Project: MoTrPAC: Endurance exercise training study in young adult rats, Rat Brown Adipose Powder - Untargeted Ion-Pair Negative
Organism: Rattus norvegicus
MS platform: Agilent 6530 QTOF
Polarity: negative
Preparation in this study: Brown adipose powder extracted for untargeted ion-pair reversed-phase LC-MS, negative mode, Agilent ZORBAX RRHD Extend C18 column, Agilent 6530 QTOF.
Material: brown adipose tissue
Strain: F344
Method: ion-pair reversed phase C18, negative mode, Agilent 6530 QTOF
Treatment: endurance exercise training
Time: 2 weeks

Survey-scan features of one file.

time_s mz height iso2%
144 527.197 2.7e3 -
144 381.137 2.7e3 -
144 1060.502 2.6e3 -
144 79.958 2.6e3 -
144 601.357 2.6e3 -
144 670.120 2.5e3 -
144 759.356 2.5e3 -
144 989.427 2.5e3 -
144 714.248 2.4e3 -
144 697.224 2.4e3 -
145 99.926 1.3e4 -
145 380.177 1.1e4 -
145 665.304 1.0e4 -
145 270.005 8.8e3 -
145 132.924 8.8e3 -
145 570.143 6.1e3 -
145 524.265 5.9e3 -
145 115.921 5.8e3 -
145 383.143 5.5e3 62
145 246.029 5.2e3 -
145 100.933 5.0e3 -
145 549.215 4.8e3 -
145 659.287 4.1e3 -
145 588.212 4.0e3 -
145 741.191 3.9e3 -
145 303.044 3.8e3 -
145 317.102 3.8e3 -
145 424.143 3.6e3 -
145 723.221 3.5e3 -
145 299.139 3.5e3 -
145 456.120 3.3e3 -
145 696.209 2.6e3 -
145 912.337 2.4e3 -
146 459.126 1.3e4 -
146 368.077 6.7e3 -
146 461.123 5.3e3 -
146 694.207 4.9e3 -
146 430.079 3.4e3 -
146 375.120 3.2e3 -
146 303.943 3.1e3 -
